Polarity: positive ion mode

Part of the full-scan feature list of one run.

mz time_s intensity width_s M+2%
687.635 1061 5.3e1 6 -
938.769 1061 3.9e1 4 -
518.459 1061 3.8e1 7 -
528.543 1061 3.2e1 5 -
940.791 1061 2.5e1 10 -
1144.744 1061 1.9e1 6 -
672.847 1061 1.7e1 4 -
499.504 1061 1.5e1 4 -
643.583 1061 6.4e1 6 -
575.528 1061 6.3e1 5 -
670.617 1061 6.0e1 6 -
539.521 1061 5.8e1 9 -
673.879 1061 5.1e1 10 -
532.479 1061 4.7e1 4 -
1013.809 1061 3.8e1 5 -
1382.728 1061 3.2e1 4 -
651.861 1061 2.4e1 5 -
1217.773 1061 2.3e1 5 -
990.791 1061 2.2e1 4 -
704.695 1062 6.6e1 10 -
654.628 1062 6.3e1 4 -
551.522 1062 6.2e1 5 -
605.895 1062 4.5e1 9 -
691.686 1062 4.0e1 6 -
710.644 1062 3.6e1 7 -
940.820 1062 2.2e1 6 -
695.493 1062 1.8e1 8 -
614.548 1062 7.2e1 7 -
706.702 1062 5.8e1 4 -
510.502 1062 5.8e1 3 -
598.603 1062 5.3e1 5 -
587.518 1062 5.0e1 10 -
537.905 1062 4.8e1 8 -
877.835 1062 3.8e1 5 -
530.461 1062 3.3e1 9 -
446.894 1062 2.4e1 5 -
483.471 1062 1.8e1 5 -
1007.757 1062 1.4e1 3 -
512.509 1063 6.0e1 4 -
600.535 1063 6.0e1 11 -
700.649 1063 5.9e1 7 -
601.534 1063 5.9e1 9 -
741.871 1063 5.0e1 7 -
523.498 1063 4.7e1 14 -
549.512 1063 4.7e1 5 -
693.685 1063 4.3e1 5 -
907.809 1063 2.4e1 6 -
553.543 1063 6.9e1 7 -
720.714 1063 4.8e1 8 -
506.466 1063 4.1e1 3 -
511.495 1063 4.0e1 6 -
694.498 1063 4.0e1 6 -
480.450 1063 2.5e1 6 -
294.944 1063 2.1e1 4 -
526.523 1064 7.1e1 4 -
600.550 1064 6.5e1 6 -
651.644 1064 5.8e1 5 -
547.492 1064 4.9e1 8 -
492.457 1064 3.2e1 6 -
532.468 1064 4.4e1 4 -
413.272 1064 4.3e1 5 -
671.604 1064 4.2e1 5 -
544.483 1064 3.7e1 7 -
717.694 1064 3.1e1 4 -
493.442 1064 2.3e1 5 -
479.425 1064 2.0e1 8 -
617.567 1065 6.9e1 11 -
561.509 1065 6.0e1 6 -
597.597 1065 5.9e1 5 -
659.610 1065 5.6e1 9 -
496.480 1065 5.2e1 8 -
570.581 1065 5.1e1 8 -
533.471 1065 4.4e1 18 -
712.661 1065 4.4e1 4 -
484.487 1065 3.3e1 6 -
530.842 1065 2.4e1 7 -
557.577 1065 1.8e1 6 -
341.272 1065 1.3e1 5 -
508.485 1065 5.8e1 2 -
537.515 1065 4.9e1 7 -
401.933 1065 4.4e1 3 -
685.627 1065 3.8e1 6 -
514.524 1065 3.5e1 3 -
518.466 1065 3.4e1 8 -
719.712 1065 2.4e1 4 -
690.679 1066 6.4e1 4 -
525.514 1066 4.5e1 4 -
495.466 1066 3.2e1 4 -
507.457 1066 3.1e1 4 -
768.728 1066 2.5e1 3 -
357.253 1066 1.9e1 4 -
1181.720 1066 1.3e1 5 -
637.643 1067 7.3e1 5 -
577.544 1067 7.3e1 10 -
666.685 1067 6.5e1 3 -
670.620 1067 6.3e1 4 -
615.552 1067 6.1e1 8 -
510.493 1067 5.9e1 3 -
520.482 1067 5.7e1 7 -
535.494 1067 5.6e1 8 -
802.784 1067 5.3e1 3 -
730.712 1067 5.0e1 3 -
482.465 1067 3.9e1 5 -
440.408 1067 1.2e1 2 -
614.566 1067 6.5e1 4 -
661.635 1067 6.1e1 16 -
645.595 1067 6.1e1 4 -
726.675 1067 4.1e1 3 -
472.484 1067 1.7e1 5 -
522.491 1068 7.3e1 3 -
534.499 1068 7.1e1 15 -
725.652 1069 3.3e1 4 -
103.506 1069 6.4e1 3 -
458.824 1069 6.3e1 3 -
117.960 1069 5.0e1 4 -
375.795 1070 6.2e1 4 -
139.926 1070 5.2e1 3 -
195.996 1070 2.0e1 5 -
274.861 1070 7.4e1 5 -
127.967 1070 2.3e1 7 -
126.968 1071 6.7e1 4 -
109.967 1071 3.2e1 3 -
187.962 1071 2.8e1 4 -
537.701 1071 1.7e1 5 -
239.889 1072 5.6e1 5 -
110.519 1072 5.5e1 13 -
246.864 1072 4.8e1 4 -
520.721 1072 2.5e1 3 -
190.974 1072 2.4e1 2 -
213.888 1073 7.3e1 5 -
254.908 1073 5.3e1 4 -
454.782 1073 1.6e1 5 -
133.929 1073 5.5e1 5 -
141.000 1073 2.2e1 5 -
156.966 1074 5.5e1 3 -
163.991 1074 3.3e1 5 -
109.019 1074 2.7e1 8 -
137.987 1075 3.6e1 6 -
112.958 1075 7.1e1 12 -
117.934 1075 2.7e1 8 -
268.883 1075 1.2e1 4 -
171.993 1076 6.9e1 16 -
304.892 1076 5.8e1 3 -
156.971 1076 5.5e1 7 -
151.950 1076 2.4e1 5 -
127.455 1076 2.1e1 12 -
318.795 1076 1.8e1 5 -
361.801 1076 1.4e1 4 -
115.969 1076 5.3e1 6 -
136.458 1076 1.6e1 11 -
578.687 1077 1.8e1 2 -
148.471 1077 1.5e1 7 -
158.003 1077 1.2e1 4 -
103.960 1077 1.7e1 3 -
201.002 1078 1.6e1 3 -
299.856 1078 1.6e1 4 -
105.960 1078 1.5e1 4 -
148.466 1078 1.3e1 5 -
304.887 1078 3.1e1 5 -
607.651 1078 2.4e1 2 -
451.787 1078 2.1e1 5 -
426.851 1078 1.8e1 5 -
568.667 1078 1.3e1 7 -
310.848 1079 7.0e1 6 -
338.843 1079 6.1e1 4 -
236.949 1079 3.3e1 8 -
249.386 1079 3.2e1 10 -
309.837 1079 2.5e1 12 -
134.471 1079 2.1e1 6 -
383.827 1079 2.0e1 5 -
195.922 1079 1.7e1 5 -
153.944 1079 1.7e1 5 -
206.426 1079 1.5e1 4 -
191.927 1079 1.4e1 4 -
490.731 1079 2.3e1 5 -
491.734 1079 1.8e1 4 -
137.982 1079 1.8e1 4 -
570.681 1079 1.4e1 5 -
423.788 1079 1.2e1 4 -
410.763 1080 3.8e1 5 -
206.434 1080 1.9e1 6 -
134.475 1080 1.8e1 6 -
352.885 1080 1.4e1 4 -
275.888 1080 3.9e1 6 -
223.908 1080 3.1e1 10 -
336.858 1080 2.7e1 4 -
578.648 1080 2.0e1 7 -
507.727 1080 1.8e1 5 -
311.848 1080 1.8e1 4 -
230.893 1080 1.7e1 3 -
140.997 1080 1.2e1 2 -
210.923 1081 6.5e1 10 -
293.850 1081 5.6e1 7 -
145.928 1081 3.1e1 4 -
117.935 1081 2.5e1 9 -
173.955 1081 1.9e1 6 -
139.963 1081 6.2e1 8 -
223.911 1081 3.0e1 5 -
455.773 1081 2.7e1 3 -
502.735 1081 2.5e1 3 -
125.470 1081 2.4e1 13 -
532.676 1081 1.9e1 4 -
174.451 1081 1.5e1 12 -
414.746 1082 6.5e1 6 -
293.842 1082 6.1e1 4 -
415.748 1082 3.5e1 11 -
131.928 1082 2.0e1 10 -
122.965 1082 1.2e1 5 -
171.990 1082 5.7e1 5 -
256.888 1082 2.0e1 5 -
263.864 1083 3.4e1 8 -
363.795 1083 2.9e1 5 -
459.743 1083 1.1e1 6 -
248.872 1083 1.1e1 3 -
165.447 1084 6.0e1 14 -
408.779 1084 3.4e1 6 -
169.981 1084 2.7e1 6 -
131.973 1084 1.8e1 3 -
115.966 1085 5.5e1 8 -
143.958 1085 4.2e1 5 -
210.927 1085 2.8e1 5 -
386.827 1086 3.7e1 4 -
256.892 1086 2.2e1 7 -
293.848 1086 7.3e1 6 -
363.788 1086 3.4e1 3 -
153.940 1086 2.2e1 5 -
110.517 1086 2.0e1 4 -
112.958 1087 4.7e1 9 -
185.917 1087 2.3e1 3 -
140.954 1087 1.9e1 5 -
131.934 1087 1.7e1 7 -
303.883 1087 3.1e1 5 -
100.505 1087 1.7e1 8 -
136.458 1087 1.2e1 8 -
104.958 1088 1.4e1 9 -
338.840 1088 5.7e1 3 -
304.895 1088 3.1e1 7 -
414.746 1089 4.4e1 5 -
244.868 1089 1.6e1 6 -
131.975 1090 2.1e1 6 -
139.965 1090 6.0e1 5 -
305.873 1090 4.1e1 4 -
147.968 1090 2.4e1 5 -
125.966 1090 1.2e1 5 -
117.940 1091 2.5e1 2 -
103.956 1091 1.2e1 5 -
144.935 1091 2.1e1 9 -
112.014 1092 2.0e1 3 -
303.887 1092 2.7e1 6 -
156.957 1092 2.0e1 3 -
118.941 1092 1.5e1 8 -
144.978 1093 2.4e1 5 -
185.922 1093 1.1e1 5 -
318.796 1094 1.3e1 4 -
210.917 1094 1.8e1 5 -
145.927 1095 2.5e1 5 -
241.883 1095 2.0e1 5 -
291.860 1095 1.3e1 6 -
143.961 1096 4.3e1 9 -
246.867 1096 5.6e1 5 -
186.955 1097 6.1e1 10 -
159.967 1097 4.8e1 17 -
149.951 1097 1.6e1 8 -
115.969 1098 2.8e1 9 -
363.792 1098 1.9e1 9 -
275.884 1098 1.7e1 6 -
112.958 1098 3.1e1 6 -
107.951 1098 1.2e1 4 -
135.948 1099 1.9e1 5 -
386.822 1100 1.2e1 4 -
408.788 1101 2.1e1 6 -
263.872 1102 2.5e1 5 -
142.964 1103 3.9e1 6 -
263.867 1103 2.3e1 7 -
385.821 1103 1.2e1 6 -
114.970 1103 2.8e1 3 -
210.919 1103 1.5e1 5 -
100.937 1104 1.5e1 4 -
195.919 1104 1.5e1 7 -
310.849 1105 2.2e1 6 -
149.951 1105 1.2e1 2 -
303.878 1105 1.4e1 3 -
293.845 1106 1.5e1 4 -
154.976 1107 2.8e1 4 -
186.957 1107 5.5e1 2 -
182.974 1107 3.3e1 6 -
100.932 1107 1.6e1 4 -
112.960 1108 2.3e1 9 -
258.887 1109 5.7e1 5 -
139.964 1109 3.6e1 12 -
115.969 1109 1.7e1 7 -
186.954 1110 4.2e1 2 -
145.931 1111 4.5e1 12 -
142.961 1111 3.5e1 12 -
114.968 1113 2.2e1 3 -
263.867 1113 1.6e1 4 -
338.848 1114 2.2e1 4 -
163.943 1114 1.7e1 3 -
100.932 1114 1.6e1 5 -
112.959 1116 1.9e1 5 -
142.959 1116 3.0e1 7 -
145.927 1116 3.0e1 5 -
143.959 1117 4.0e1 12 -
135.944 1118 2.7e1 14 -
414.748 1119 1.4e1 7 -
193.917 1120 2.2e1 9 -
107.954 1121 1.9e1 7 -
118.943 1123 6.5e1 36 -
263.865 1124 1.6e1 7 -
139.962 1125 2.2e1 5 -
182.980 1125 1.7e1 7 -
146.938 1126 3.0e1 5 -
142.963 1126 2.5e1 11 -
186.959 1127 2.7e1 8 -
143.959 1128 3.8e1 18 -
100.932 1128 2.2e1 5 -
107.947 1129 1.8e1 6 -
163.944 1129 1.5e1 6 -
135.943 1130 4.1e1 6 -
146.938 1130 2.2e1 5 -
100.931 1131 1.7e1 6 -
154.966 1132 1.2e1 4 -
130.964 1133 3.7e1 5 -
258.888 1136 1.7e1 6 -
135.946 1138 4.1e1 18 -
107.948 1139 2.4e1 4 -
139.960 1140 1.9e1 6 -
114.968 1140 1.6e1 7 -
145.930 1141 4.4e1 12 -
143.956 1141 2.7e1 6 -
146.939 1142 2.3e1 4 -
258.879 1142 1.6e1 5 -
159.963 1142 1.6e1 6 -
107.953 1144 1.8e1 5 -
130.968 1145 4.0e1 10 -
186.954 1145 2.9e1 3 -
241.883 1145 1.2e1 5 -
135.944 1148 3.8e1 7 -
193.918 1150 1.3e1 6 -
145.934 1151 4.4e1 6 -
159.966 1152 1.6e1 7 -
163.940 1152 1.4e1 4 -
149.949 1152 1.3e1 6 -
145.930 1154 4.5e1 9 -
258.883 1154 1.8e1 8 -
130.969 1155 2.8e1 4 -
186.954 1155 2.6e1 8 -
139.964 1156 2.2e1 8 -
143.956 1159 2.6e1 10 -
118.942 1159 5.0e1 6 -
149.949 1159 1.4e1 4 -
130.966 1160 3.7e1 7 -
142.962 1160 2.1e1 16 -
186.956 1161 2.9e1 3 -
146.936 1161 2.0e1 4 -
100.934 1163 1.7e1 6 -
163.939 1163 2.0e1 6 -
100.929 1165 1.3e1 6 -
130.968 1166 2.7e1 4 -
